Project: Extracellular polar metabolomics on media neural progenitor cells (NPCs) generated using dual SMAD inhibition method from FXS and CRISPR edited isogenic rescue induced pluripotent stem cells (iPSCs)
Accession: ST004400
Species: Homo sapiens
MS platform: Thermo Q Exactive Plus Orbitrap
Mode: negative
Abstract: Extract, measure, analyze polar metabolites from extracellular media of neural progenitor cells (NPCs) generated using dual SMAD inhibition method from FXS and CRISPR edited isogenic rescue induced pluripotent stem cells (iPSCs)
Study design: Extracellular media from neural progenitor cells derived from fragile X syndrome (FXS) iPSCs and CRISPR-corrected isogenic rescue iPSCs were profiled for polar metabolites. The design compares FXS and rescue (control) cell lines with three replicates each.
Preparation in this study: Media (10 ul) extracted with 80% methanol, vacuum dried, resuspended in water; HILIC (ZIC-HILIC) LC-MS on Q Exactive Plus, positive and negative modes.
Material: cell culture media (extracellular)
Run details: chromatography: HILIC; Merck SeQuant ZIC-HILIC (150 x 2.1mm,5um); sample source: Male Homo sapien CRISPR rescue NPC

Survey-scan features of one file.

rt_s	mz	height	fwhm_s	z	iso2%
96	131.035	1.1e6	6	-	-
102	94.979	9.1e6	10	-	-
105	106.040	9.8e6	12	-	-
105	131.035	1.0e6	7	-	-
106	132.056	2.7e6	13	-	-
110	265.148	3.1e6	8	1	4
110	297.153	2.4e6	8	1	5
112	131.035	1.0e6	6	-	-
112	125.023	8.3e5	6	-	-
115	248.080	2.0e6	9	2	-
116	131.035	1.2e6	6	-	-
116	236.096	2.1e6	8	1	5
116	374.245	7.4e5	10	1	3
118	132.056	2.8e6	7	-	-
125	94.979	8.1e6	10	-	-
125	132.056	2.5e6	9	-	-
126	157.122	1.2e6	13	1	-
131	143.107	2.9e7	9	1	-
135	83.024	4.6e6	13	-	-
135	132.056	3.8e6	17	-	-
135	109.039	3.5e6	7	-	-
135	99.019	8.8e5	22	-	-
135	108.019	7.7e5	9	-	-
136	94.979	8.1e6	7	-	-
138	391.286	9.5e5	7	1	4
141	207.012	8.6e5	7	1	-
144	129.055	3.2e7	7	1	1
145	94.979	8.7e6	10	-	-
145	213.963	3.5e6	9	1	9
145	115.075	8.6e5	9	-	-
146	120.900	6.1e6	4	-	-
146	160.896	5.4e6	4	-	-
148	89.023	1.6e6	6	-	-
149	116.906	2.8e7	11	1	97
149	120.900	9.2e6	9	1	12
149	162.893	7.8e6	11	1	37
149	109.039	2.4e6	20	-	-
149	131.035	1.0e6	7	-	-
152	134.046	5.8e6	141	-	-
152	125.023	9.1e5	45	-	-
